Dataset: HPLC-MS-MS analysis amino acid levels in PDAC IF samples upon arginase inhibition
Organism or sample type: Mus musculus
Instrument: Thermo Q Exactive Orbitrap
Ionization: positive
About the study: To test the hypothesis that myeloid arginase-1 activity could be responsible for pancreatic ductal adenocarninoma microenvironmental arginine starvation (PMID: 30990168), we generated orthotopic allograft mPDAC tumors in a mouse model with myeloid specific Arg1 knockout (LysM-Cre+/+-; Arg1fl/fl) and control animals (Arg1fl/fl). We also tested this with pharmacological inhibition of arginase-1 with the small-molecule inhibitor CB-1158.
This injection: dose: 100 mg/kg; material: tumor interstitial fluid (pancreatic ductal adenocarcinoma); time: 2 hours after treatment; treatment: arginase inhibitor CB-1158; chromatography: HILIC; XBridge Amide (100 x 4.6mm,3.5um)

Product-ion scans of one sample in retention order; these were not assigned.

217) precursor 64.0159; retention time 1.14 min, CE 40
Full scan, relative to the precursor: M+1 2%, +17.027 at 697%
strong (>30%): 50.9448 53.9915 54.9655 56.0645 60.8200

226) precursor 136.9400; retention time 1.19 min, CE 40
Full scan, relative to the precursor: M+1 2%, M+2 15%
strong (>30%): 50.6529 55.1546 56.6477 58.6363 61.3038 61.9709 62.6961 63.7155 108.8866

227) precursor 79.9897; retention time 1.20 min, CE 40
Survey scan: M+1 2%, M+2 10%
strong (>30%): 53.6656

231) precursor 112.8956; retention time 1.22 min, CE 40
strong (>30%): 112.8959
medium (5-30%): 70.0653 96.0808 101.0613

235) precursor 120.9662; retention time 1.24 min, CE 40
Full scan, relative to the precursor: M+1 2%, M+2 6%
strong (>30%): 74.0785
medium (5-30%): 50.3732 56.1679 75.0757 77.6802 91.6717

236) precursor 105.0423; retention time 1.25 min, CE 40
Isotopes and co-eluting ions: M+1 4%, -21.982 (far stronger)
strong (>30%): 50.4168 60.8082 62.0601 62.7485 64.0159 97.2663

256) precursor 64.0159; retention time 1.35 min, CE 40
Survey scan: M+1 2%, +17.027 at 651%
strong (>30%): 56.9600 61.9441

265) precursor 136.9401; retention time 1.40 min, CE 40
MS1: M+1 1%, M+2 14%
strong (>30%): 65.2495 67.0492 71.3969 78.7766 117.1482 124.3282

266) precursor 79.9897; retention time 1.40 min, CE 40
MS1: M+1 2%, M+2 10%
strong (>30%): 50.6078 51.2210 68.2048 75.4530

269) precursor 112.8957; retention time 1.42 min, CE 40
strong (>30%): 112.8956
medium (5-30%): 70.0652 72.0809 96.0807

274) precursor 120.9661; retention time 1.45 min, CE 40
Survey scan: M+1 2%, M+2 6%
strong (>30%): 74.0786
medium (5-30%): 50.8255 52.3068 58.6741 60.3601 67.5868 100.5603 101.4196 108.9413

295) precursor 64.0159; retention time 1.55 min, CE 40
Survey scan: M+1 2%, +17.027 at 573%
strong (>30%): 52.8072 53.3397 58.8239 60.7129

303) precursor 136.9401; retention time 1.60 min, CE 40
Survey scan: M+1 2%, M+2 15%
strong (>30%): 50.5484 57.8134 69.7814 79.8330 100.4676 110.1706

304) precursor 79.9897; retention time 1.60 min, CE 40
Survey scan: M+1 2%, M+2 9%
strong (>30%): 63.1040 66.7570

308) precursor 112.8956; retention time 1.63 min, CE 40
strong (>30%): 112.8957
medium (5-30%): 70.0653 90.1112 96.0807
weak (<5%): 58.9905

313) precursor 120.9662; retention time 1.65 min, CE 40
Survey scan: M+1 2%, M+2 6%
strong (>30%): 74.0723 74.0784
medium (5-30%): 66.9691

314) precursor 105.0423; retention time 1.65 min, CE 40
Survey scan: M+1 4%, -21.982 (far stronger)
strong (>30%): 60.5747 62.0602 62.9608 64.0160 88.1789 88.4603 95.4665

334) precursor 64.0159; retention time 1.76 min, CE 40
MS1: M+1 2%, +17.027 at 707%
strong (>30%): 57.3027 60.0716

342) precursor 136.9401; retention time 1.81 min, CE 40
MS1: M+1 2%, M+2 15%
strong (>30%): 50.4664 50.5246 56.5490 92.1061 93.4013

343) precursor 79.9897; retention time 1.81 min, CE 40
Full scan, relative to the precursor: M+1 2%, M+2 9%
strong (>30%): 50.9052 54.5165 58.6040 70.4256

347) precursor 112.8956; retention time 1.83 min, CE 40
strong (>30%): 112.8957
medium (5-30%): 51.0024 70.0652 96.0808

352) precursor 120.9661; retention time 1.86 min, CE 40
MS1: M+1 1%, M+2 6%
strong (>30%): 74.0724 74.0786 105.0115
medium (5-30%): 58.0597

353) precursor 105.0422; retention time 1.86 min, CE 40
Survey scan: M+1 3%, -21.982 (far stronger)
strong (>30%): 52.6400 62.4078 64.0160 65.3770 72.8461 75.0454 85.0411 91.3459

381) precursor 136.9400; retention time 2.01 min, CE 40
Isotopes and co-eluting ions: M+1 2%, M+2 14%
strong (>30%): 52.1651 68.5056 74.4493 85.5435 131.4471

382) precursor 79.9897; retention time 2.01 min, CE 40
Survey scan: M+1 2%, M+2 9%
strong (>30%): 50.3801 55.9529 65.3043 70.7976

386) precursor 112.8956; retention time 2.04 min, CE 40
strong (>30%): 112.8958
medium (5-30%): 70.0653 96.0811
weak (<5%): 50.0259

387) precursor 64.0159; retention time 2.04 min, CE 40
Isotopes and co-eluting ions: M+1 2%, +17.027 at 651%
strong (>30%): 60.0720

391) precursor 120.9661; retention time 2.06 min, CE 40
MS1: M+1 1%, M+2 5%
strong (>30%): 74.0787
medium (5-30%): 54.2715 54.8377 61.2114 61.3337 63.1098 74.0719 76.1805 80.3176 104.3790

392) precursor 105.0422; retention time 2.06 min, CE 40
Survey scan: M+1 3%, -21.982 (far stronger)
strong (>30%): 64.0158 71.1185 91.9872

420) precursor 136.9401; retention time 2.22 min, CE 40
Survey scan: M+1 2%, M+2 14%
strong (>30%): 56.9812 69.3392 88.2405 103.1029 103.5917

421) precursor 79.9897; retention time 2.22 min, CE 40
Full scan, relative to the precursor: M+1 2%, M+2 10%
strong (>30%): 53.6737 54.4702 54.7021 74.0418

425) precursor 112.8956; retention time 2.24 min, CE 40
strong (>30%): 112.8957
medium (5-30%): 63.9642 70.0652 96.0809 106.1443

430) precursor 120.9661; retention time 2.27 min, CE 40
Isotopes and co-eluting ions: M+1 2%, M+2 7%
strong (>30%): 74.0722 74.0785
medium (5-30%): 77.9634

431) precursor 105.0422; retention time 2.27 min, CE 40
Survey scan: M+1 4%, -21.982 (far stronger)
strong (>30%): 50.3188 50.7553 64.0157 65.1775 65.6440

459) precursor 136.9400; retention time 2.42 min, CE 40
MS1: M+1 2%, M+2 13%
strong (>30%): 50.9842 60.0623 99.9672 105.0994

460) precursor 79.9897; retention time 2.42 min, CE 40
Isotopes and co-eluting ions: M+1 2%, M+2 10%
strong (>30%): 59.8973 60.4968 68.8343 71.1334 75.8939

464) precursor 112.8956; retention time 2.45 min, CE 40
strong (>30%): 112.8957
medium (5-30%): 70.0653

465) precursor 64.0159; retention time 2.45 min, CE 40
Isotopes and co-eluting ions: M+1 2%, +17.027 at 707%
strong (>30%): 50.6684 50.6924 52.1778 52.4448 52.4860 52.7224 52.8332 54.2002 54.6296 55.7139 55.8757 56.6471 56.7990 56.9387 57.6933 58.6886 59.0944 60.9954

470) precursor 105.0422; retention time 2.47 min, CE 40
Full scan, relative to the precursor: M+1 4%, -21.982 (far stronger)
strong (>30%): 64.0158 83.1585 89.4276 98.4893 98.7144 100.9315

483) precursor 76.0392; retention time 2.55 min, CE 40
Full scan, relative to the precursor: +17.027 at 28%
strong (>30%): 55.0661 58.0652 64.8200

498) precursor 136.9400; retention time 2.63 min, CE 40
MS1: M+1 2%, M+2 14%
strong (>30%): 62.4737 70.0420 108.3718 112.7292

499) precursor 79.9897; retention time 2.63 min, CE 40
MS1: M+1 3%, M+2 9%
strong (>30%): 56.0640 62.9318

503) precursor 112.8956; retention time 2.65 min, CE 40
strong (>30%): 112.8957
medium (5-30%): 70.0651 96.0807 100.0099 102.8698

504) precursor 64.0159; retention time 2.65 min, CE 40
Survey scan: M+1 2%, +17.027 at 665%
strong (>30%): 53.5205 60.6243 61.8804

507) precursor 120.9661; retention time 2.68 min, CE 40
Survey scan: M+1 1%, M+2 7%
strong (>30%): 74.0784
medium (5-30%): 74.0723 83.0275

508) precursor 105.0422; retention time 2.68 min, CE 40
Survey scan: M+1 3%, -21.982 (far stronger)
strong (>30%): 50.8329 64.0160 65.9472 84.4953

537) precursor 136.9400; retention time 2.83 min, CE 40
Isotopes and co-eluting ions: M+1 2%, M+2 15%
strong (>30%): 55.9501 60.1869 68.9549 78.7461 88.2610 89.4415

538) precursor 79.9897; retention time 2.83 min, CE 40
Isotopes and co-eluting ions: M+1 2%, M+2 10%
strong (>30%): 72.3509

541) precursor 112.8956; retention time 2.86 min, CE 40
strong (>30%): 112.8957
medium (5-30%): 70.0652 96.0806

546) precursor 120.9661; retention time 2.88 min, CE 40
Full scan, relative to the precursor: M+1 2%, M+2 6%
strong (>30%): 64.9921 74.0785 82.3645 100.1408 100.5160

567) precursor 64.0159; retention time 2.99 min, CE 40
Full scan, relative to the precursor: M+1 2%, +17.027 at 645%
strong (>30%): 51.5933 57.6120

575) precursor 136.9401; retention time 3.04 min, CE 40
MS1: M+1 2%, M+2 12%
strong (>30%): 55.3058 60.5295 63.1462 63.8656 85.5361

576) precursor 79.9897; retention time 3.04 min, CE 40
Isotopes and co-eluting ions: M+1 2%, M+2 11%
strong (>30%): 51.8147 54.7401 64.6120 67.8563 74.9453

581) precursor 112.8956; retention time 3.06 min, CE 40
strong (>30%): 112.8958
medium (5-30%): 70.0648 72.0808 96.0806 101.1104

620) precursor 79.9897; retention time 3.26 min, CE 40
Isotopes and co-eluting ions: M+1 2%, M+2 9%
strong (>30%): 50.4964 53.1356 53.4822 58.1319 71.0186 71.4705

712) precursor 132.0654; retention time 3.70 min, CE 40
strong (>30%): 86.0964
medium (5-30%): 69.0700

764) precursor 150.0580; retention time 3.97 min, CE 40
strong (>30%): 56.0498 70.0992 74.0679 104.0529 132.1024

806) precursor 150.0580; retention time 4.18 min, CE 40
strong (>30%): 56.0497 61.0109 85.9593 104.0531 110.0975 128.9450 133.0316 140.1812

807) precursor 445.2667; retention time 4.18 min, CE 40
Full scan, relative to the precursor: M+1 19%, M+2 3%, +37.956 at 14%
strong (>30%): 59.0607
weak (<5%): 89.0597

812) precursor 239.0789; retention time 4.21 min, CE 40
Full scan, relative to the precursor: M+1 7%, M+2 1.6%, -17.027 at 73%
strong (>30%): 59.0607
weak (<5%): 115.9577

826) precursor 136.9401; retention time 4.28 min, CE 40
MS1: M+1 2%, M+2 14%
strong (>30%): 102.9757

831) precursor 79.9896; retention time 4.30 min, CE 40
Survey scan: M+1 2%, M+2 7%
strong (>30%): 71.5906 72.1854

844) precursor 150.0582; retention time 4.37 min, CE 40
strong (>30%): 56.0497 104.0529 104.0839 106.9896 132.0069 132.1024 132.8485
medium (5-30%): 61.0111

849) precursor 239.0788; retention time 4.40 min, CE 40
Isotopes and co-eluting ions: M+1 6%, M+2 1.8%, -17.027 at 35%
strong (>30%): 59.0607
weak (<5%): 89.0597

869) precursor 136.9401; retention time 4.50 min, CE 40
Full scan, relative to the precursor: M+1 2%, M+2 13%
strong (>30%): 66.9333 68.9392 76.0484 110.9909

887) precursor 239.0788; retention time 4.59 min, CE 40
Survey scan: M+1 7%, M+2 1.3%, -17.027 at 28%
strong (>30%): 59.0606
medium (5-30%): 89.0597

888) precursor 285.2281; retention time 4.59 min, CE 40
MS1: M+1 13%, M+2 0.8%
strong (>30%): 59.0607

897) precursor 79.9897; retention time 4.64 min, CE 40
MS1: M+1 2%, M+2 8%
strong (>30%): 51.9514 54.5441 55.6377 57.4296 57.9330 58.2778 60.4113 76.2812

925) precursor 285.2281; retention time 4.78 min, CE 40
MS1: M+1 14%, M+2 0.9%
strong (>30%): 59.0607

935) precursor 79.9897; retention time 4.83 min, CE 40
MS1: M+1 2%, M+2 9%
strong (>30%): 66.3072

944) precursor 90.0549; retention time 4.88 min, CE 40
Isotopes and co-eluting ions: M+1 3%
strong (>30%): 72.0808
medium (5-30%): 90.0547

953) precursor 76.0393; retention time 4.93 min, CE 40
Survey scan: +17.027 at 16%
strong (>30%): 54.3719 58.0654

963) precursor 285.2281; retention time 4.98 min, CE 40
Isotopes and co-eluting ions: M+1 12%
strong (>30%): 59.0607

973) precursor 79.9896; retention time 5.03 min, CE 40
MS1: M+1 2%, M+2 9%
strong (>30%): 58.9006 60.0174
